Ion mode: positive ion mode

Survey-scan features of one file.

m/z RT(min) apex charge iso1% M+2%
100.011 12.50 1.4e1 - - -
143.962 12.51 4.1e1 - - -
117.958 12.52 1.1e1 - - -
496.407 12.52 9.7e0 - - -
468.397 12.53 2.6e1 - - -
241.891 12.54 2.2e1 - - -
128.957 12.54 1.7e1 - - -
111.521 12.55 4.1e1 - - -
512.412 12.55 2.7e1 - - -
335.261 12.56 3.3e1 - - -
112.520 12.56 1.8e1 - - -
140.998 12.57 2.1e1 - - -
113.017 12.57 2.4e1 - - -
165.989 12.57 1.8e1 - - -
451.360 12.57 1.5e1 - - -
142.994 12.57 1.5e1 - - -
243.896 12.57 1.2e1 - - -
415.217 12.57 9.1e0 - - -
184.991 12.58 4.4e1 - - -
517.363 12.58 2.0e1 - - -
489.272 12.58 1.9e1 - - -
130.964 12.59 1.7e1 - - -
473.350 12.60 3.2e1 - - -
184.987 12.61 4.8e1 - - -
115.968 12.61 2.4e1 - - -
101.072 12.61 1.3e1 - - -
141.958 12.62 3.3e1 - - -
112.516 12.62 2.8e1 - - -
138.985 12.62 1.0e1 - - -
139.990 12.63 5.6e1 - - -
158.966 12.63 4.9e1 - - -
340.356 12.63 2.2e1 - - -
223.991 12.64 2.0e1 - - -
407.333 12.64 1.8e1 - - -
424.370 12.64 1.6e1 - - -
491.284 12.65 2.8e1 - - -
531.278 12.65 1.4e1 - - -
471.261 12.66 1.7e1 - - -
158.003 12.66 1.1e1 - - -
622.372 12.67 1.7e1 - - -
113.017 12.68 2.4e1 - - -
473.335 12.68 4.7e1 - - -
565.196 12.68 2.0e1 - - -
588.368 12.69 2.4e1 - - -
482.413 12.69 1.3e1 - - -
113.968 12.70 2.9e1 - - -
556.446 12.70 1.7e1 - - -
141.961 12.72 4.6e1 - - -
430.333 12.72 1.8e1 - - -
111.981 12.72 1.1e1 - - -
509.292 12.73 5.3e1 - - -
622.385 12.73 1.8e1 - - -
149.027 12.74 2.2e1 - - -
223.996 12.74 1.9e1 - - -
137.964 12.74 8.2e0 - - -
140.996 12.74 3.4e1 - - -
144.992 12.74 8.1e0 - - -
117.959 12.75 1.2e1 - - -
531.271 12.77 1.8e1 - - -
142.990 12.77 1.8e1 - - -
140.963 12.77 1.4e1 - - -
149.022 12.77 1.2e1 - - -
125.968 12.77 1.0e1 - - -
182.965 12.78 2.8e1 - - -
113.014 12.78 2.7e1 - - -
158.968 12.79 4.2e1 - - -
469.400 12.80 9.6e0 - - -
140.994 12.81 3.3e1 - - -
407.340 12.81 1.7e1 - - -
429.324 12.82 4.8e1 - - -
491.274 12.82 2.9e1 - - -
130.966 12.83 1.0e1 - - -
111.520 12.84 4.5e1 - - -
182.971 12.84 3.2e1 - - -
144.987 12.84 9.1e0 - - -
482.416 12.84 1.0e1 - - -
145.958 12.85 2.5e1 - - -
223.994 12.85 2.1e1 - - -
101.073 12.85 1.5e1 - - -
137.971 12.86 1.2e1 - - -
385.295 12.87 3.6e1 - - -
284.915 12.87 1.0e1 - - -
158.962 12.88 4.3e1 - - -
115.966 12.88 2.1e1 - - -
429.317 12.89 4.3e1 - - -
580.331 12.89 2.0e1 - - -
545.390 12.89 1.2e1 - - -
114.017 12.89 8.1e0 - - -
165.992 12.90 1.2e1 - - -
546.330 12.90 5.0e1 - - -
875.537 12.90 1.8e1 - - -
489.270 12.90 1.8e1 - - -
101.011 12.90 1.1e1 - - -
465.727 12.91 4.1e1 - - -
532.412 12.91 3.9e1 - - -
100.012 12.91 1.5e1 - - -
144.984 12.91 1.1e1 - - -
659.357 12.92 3.8e1 - - -
588.364 12.93 3.2e1 - - -
891.554 12.93 2.8e1 - - -
693.456 12.93 2.3e1 - - -
101.066 12.93 1.4e1 - - -
417.246 12.93 1.4e1 - - -
713.479 12.94 1.3e1 - - -
184.987 12.95 5.1e1 - - -
363.312 12.95 2.5e1 - - -
338.281 12.95 3.8e1 - - -
243.893 12.95 2.1e1 - - -
303.688 12.96 1.8e1 - - -
722.513 12.97 1.2e1 - - -
196.000 12.97 1.0e1 - - -
497.312 12.98 1.1e1 - - -
115.967 12.99 2.5e1 - - -
313.911 12.99 1.2e1 - - -
149.025 13.00 1.0e1 - - -
335.256 13.01 3.7e1 - - -
713.457 13.01 1.7e1 - - -
719.360 13.01 9.1e0 - - -
926.428 13.01 2.0e1 - - -
901.471 13.01 1.8e1 - - -
245.881 13.01 1.5e1 - - -
100.957 13.01 1.0e1 - - -
465.719 13.02 4.2e1 - - -
891.550 13.02 3.3e1 - - -
141.988 13.02 2.8e1 - - -
466.731 13.02 2.1e1 - - -
682.846 13.02 1.2e1 - - -
712.472 13.03 5.0e1 - - -
182.966 13.03 3.6e1 - - -
509.298 13.03 3.5e1 - - -
142.997 13.03 1.8e1 - - -
408.372 13.03 1.8e1 - - -
100.010 13.03 1.5e1 - - -
895.509 13.04 5.7e1 1 60 -
466.216 13.04 4.5e1 - - -
464.223 13.04 2.5e1 - - -
338.286 13.05 5.8e1 - - -
184.986 13.05 5.0e1 - - -
927.436 13.05 2.2e1 - - -
304.191 13.05 8.1e0 - - -
874.532 13.06 5.9e1 1 29 -
335.262 13.06 3.3e1 - - -
693.464 13.06 3.1e1 - - -
533.446 13.06 1.3e1 - - -
436.254 13.06 1.2e1 - - -
143.962 13.06 4.7e1 - - -
137.968 13.06 1.1e1 - - -
1307.776 13.06 8.2e0 - - -
890.553 13.07 5.8e1 - - -
158.963 13.07 3.3e1 - - -
550.414 13.07 3.2e1 - - -
154.969 13.07 1.9e1 - - -
683.337 13.07 1.2e1 - - -
712.481 13.08 4.1e1 - - -
488.171 13.08 9.1e0 - - -
902.491 13.08 8.1e0 - - -
112.520 13.09 3.0e1 - - -
261.221 13.09 1.7e1 - - -
678.482 13.09 1.3e1 - - -
660.368 13.09 1.3e1 - - -
130.965 13.09 9.1e0 - - -
139.990 13.10 6.0e1 - - -
491.168 13.10 3.7e1 - - -
545.393 13.10 1.8e1 - - -
694.470 13.10 1.1e1 - - -
895.498 13.11 5.9e1 1 65 -
110.017 13.11 2.4e1 - - -
223.990 13.11 1.8e1 - - -
182.966 13.12 3.2e1 - - -
813.467 13.12 1.4e1 - - -
100.015 13.12 1.4e1 - - -
975.498 13.12 1.2e1 - - -
154.965 13.12 1.2e1 - - -
114.015 13.12 1.0e1 - - -
101.012 13.12 1.0e1 - - -
435.254 13.12 5.6e1 - - -
722.511 13.12 9.1e0 - - -
271.087 13.13 1.3e1 - - -
591.111 13.13 9.1e0 - - -
890.542 13.14 5.4e1 - - -
466.219 13.14 4.4e1 - - -
353.269 13.14 3.1e1 - - -
897.524 13.14 1.6e1 - - -
269.090 13.14 1.1e1 - - -
186.981 13.15 2.6e1 - - -
418.261 13.15 1.9e1 - - -
184.989 13.17 5.1e1 - - -
241.892 13.17 1.8e1 - - -
300.972 13.17 1.4e1 - - -
457.240 13.17 2.8e1 - - -
895.502 13.18 3.5e1 - - -
128.952 13.18 1.5e1 - - -
156.990 13.18 1.2e1 - - -
339.283 13.19 1.6e1 - - -
507.334 13.19 1.1e1 - - -
271.197 13.19 8.1e0 - - -
713.500 13.19 8.1e0 - - -
263.242 13.20 3.2e1 - - -
436.256 13.20 1.8e1 - - -
145.959 13.20 1.8e1 - - -
100.011 13.20 1.4e1 - - -
143.965 13.21 4.2e1 - - -
290.611 13.21 2.7e1 - - -
706.342 13.22 1.3e1 - - -
543.187 13.22 9.9e0 - - -
184.983 13.23 5.8e1 - - -
917.506 13.23 3.1e1 - - -
512.233 13.23 1.2e1 - - -
142.992 13.23 1.1e1 - - -
138.978 13.23 9.4e0 - - -
271.098 13.23 3.0e1 - - -
313.272 13.23 2.9e1 - - -
712.471 13.23 1.5e1 - - -
536.185 13.24 2.3e1 - - -
256.919 13.24 8.1e0 - - -
709.452 13.25 1.2e1 - - -
291.610 13.26 2.2e1 - - -
114.019 13.26 9.1e0 - - -
473.163 13.26 8.4e0 - - -
435.257 13.27 4.6e1 - - -
918.538 13.27 2.3e1 - - -
965.538 13.28 5.7e1 - - -
302.983 13.28 5.4e1 - - -
270.096 13.28 4.9e1 - - -
243.889 13.28 2.7e1 - - -
491.274 13.28 4.6e1 - - -
473.265 13.28 3.3e1 - - -
223.991 13.28 2.0e1 - - -
538.199 13.28 1.9e1 - - -
540.191 13.29 3.6e1 - - -
509.285 13.29 3.5e1 - - -
182.969 13.29 3.0e1 - - -
115.966 13.29 2.4e1 - - -
100.014 13.29 1.7e1 - - -
578.203 13.30 3.1e1 - - -
491.289 13.31 5.1e1 - - -
537.199 13.31 4.2e1 - - -
113.016 13.31 3.1e1 - - -
918.512 13.31 1.9e1 - - -
245.887 13.31 1.4e1 - - -
269.101 13.31 1.3e1 - - -
965.551 13.32 5.8e1 - - -
304.976 13.32 2.0e1 - - -
339.293 13.32 1.0e1 - - -
541.193 13.33 5.7e1 - - -
113.968 13.33 2.3e1 - - -
570.477 13.33 1.6e1 - - -
436.260 13.34 1.2e1 - - -
290.613 13.34 4.4e1 - - -
531.386 13.34 1.3e1 - - -
143.963 13.35 4.5e1 - - -
509.291 13.35 3.5e1 - - -
112.516 13.35 2.6e1 - - -
487.358 13.35 2.1e1 - - -
540.202 13.37 2.8e1 - - -
110.019 13.37 2.7e1 - - -
987.522 13.37 9.1e0 - - -
184.986 13.38 6.0e1 - - -
338.283 13.38 3.4e1 - - -
117.965 13.38 1.1e1 - - -
270.099 13.39 5.8e1 - - -
917.532 13.39 3.0e1 - - -
506.252 13.39 2.3e1 - - -
111.522 13.39 5.7e1 - - -
243.886 13.39 2.4e1 - - -
241.889 13.39 2.3e1 - - -
270.096 13.40 5.8e1 - - -
290.616 13.41 4.4e1 - - -
245.880 13.41 1.6e1 - - -
142.992 13.41 1.4e1 - - -
685.138 13.41 9.1e0 - - -
302.979 13.42 5.5e1 - - -
186.976 13.42 3.2e1 - - -
141.961 13.42 2.3e1 - - -
145.955 13.43 2.3e1 - - -
300.978 13.43 1.9e1 - - -
542.202 13.43 1.0e1 - - -
487.352 13.44 2.0e1 - - -
529.388 13.44 1.8e1 - - -
966.549 13.45 2.5e1 - - -
271.101 13.45 2.4e1 - - -
578.194 13.45 2.0e1 - - -
313.272 13.45 1.9e1 - - -
418.249 13.45 1.7e1 - - -
100.012 13.45 2.0e1 - - -
421.350 13.45 9.7e0 - - -
691.425 13.45 9.1e0 - - -
125.967 13.46 1.3e1 - - -
128.953 13.46 1.2e1 - - -
491.275 13.47 3.3e1 - - -
141.987 13.47 2.9e1 - - -
223.994 13.47 2.2e1 - - -
284.915 13.47 1.2e1 - - -
140.998 13.48 3.2e1 - - -
473.271 13.48 2.4e1 - - -
165.991 13.48 1.5e1 - - -
114.016 13.48 1.0e1 - - -
269.102 13.48 9.1e0 - - -
182.965 13.49 3.2e1 - - -
270.597 13.49 1.1e1 - - -
101.510 13.49 1.0e1 - - -
138.982 13.50 8.1e0 - - -
184.989 13.50 5.5e1 - - -
263.239 13.50 2.5e1 - - -
291.605 13.50 2.1e1 - - -
511.228 13.50 2.0e1 - - -
245.229 13.51 1.0e1 - - -
466.273 13.52 4.9e1 - - -
271.095 13.52 2.4e1 - - -
529.387 13.53 3.4e1 - - -
243.890 13.53 3.1e1 - - -
101.072 13.53 2.5e1 - - -
473.263 13.53 1.7e1 - - -
112.971 13.53 9.1e0 - - -
448.257 13.54 2.5e1 - - -
673.435 13.55 1.1e1 - - -
290.612 13.56 3.8e1 - - -
541.187 13.56 3.3e1 - - -
540.202 13.56 2.6e1 - - -
291.612 13.56 1.5e1 - - -
531.393 13.56 1.4e1 - - -
443.338 13.56 2.2e1 - - -
165.986 13.56 1.7e1 - - -
436.264 13.56 1.2e1 - - -
142.992 13.57 2.0e1 - - -
263.245 13.58 3.1e1 - - -
141.987 13.58 2.4e1 - - -
244.885 13.58 9.1e0 - - -
186.978 13.59 3.3e1 - - -
110.019 13.59 2.8e1 - - -
435.259 13.60 2.7e1 - - -
115.967 13.60 2.5e1 - - -
128.954 13.60 1.0e1 - - -
536.181 13.61 2.1e1 - - -
102.128 13.61 1.2e1 - - -
270.597 13.61 1.1e1 - - -
491.277 13.61 3.6e1 - - -
290.614 13.62 3.7e1 - - -
158.963 13.62 2.8e1 - - -
113.968 13.62 2.1e1 - - -
101.009 13.62 1.1e1 - - -
117.960 13.62 1.1e1 - - -
302.984 13.64 3.9e1 - - -
141.964 13.65 3.3e1 - - -
277.222 13.65 2.7e1 - - -
484.272 13.65 1.9e1 - - -
165.993 13.66 1.6e1 - - -
691.430 13.66 1.0e1 - - -
144.990 13.66 9.1e0 - - -
541.188 13.67 4.7e1 - - -
965.537 13.67 3.3e1 - - -
639.131 13.67 2.1e1 - - -
438.384 13.67 1.1e1 - - -
888.510 13.67 1.1e1 - - -
1021.485 13.67 9.1e0 - - -
336.329 13.67 5.6e1 - - -
536.192 13.67 1.7e1 - - -
101.506 13.67 1.0e1 - - -
433.249 13.67 9.1e0 - - -
113.017 13.68 3.3e1 - - -
277.218 13.68 2.4e1 - - -
125.973 13.68 8.9e0 - - -
608.270 13.69 1.4e1 - - -
114.017 13.69 9.1e0 - - -
685.102 13.69 8.4e0 - - -
448.254 13.70 3.5e1 1 20 -
578.187 13.70 2.5e1 - - -
143.962 13.72 5.3e1 - - -
182.963 13.72 3.2e1 - - -
512.415 13.72 1.3e1 - - -
185.992 13.74 1.1e1 - - -
337.281 13.75 6.2e1 - - -
599.416 13.75 1.6e1 - - -
290.610 13.76 2.9e1 - - -
245.881 13.76 2.1e1 - - -
633.398 13.76 1.3e1 - - -
100.014 13.77 1.9e1 - - -
614.490 13.77 1.4e1 - - -
338.287 13.78 9.1e0 - - -
483.285 13.78 3.2e1 - - -
102.128 13.78 9.4e0 - - -
364.339 13.79 1.6e1 - - -
101.508 13.79 1.3e1 - - -
140.998 13.80 4.8e1 - - -
512.436 13.81 1.2e1 - - -
125.970 13.81 9.1e0 - - -
142.996 13.82 1.6e1 - - -
143.962 13.83 5.9e1 - - -
524.366 13.83 5.5e1 - - -
145.955 13.84 2.4e1 - - -
263.238 13.86 2.6e1 - - -
337.285 13.88 3.4e1 - - -
545.393 13.88 1.8e1 - - -
269.984 13.88 8.1e0 - - -
101.010 13.89 1.2e1 - - -
115.964 13.89 2.2e1 - - -
101.512 13.89 8.1e0 - - -
115.969 13.91 2.3e1 - - -
284.916 13.91 2.0e1 - - -
483.266 13.92 3.2e1 - - -
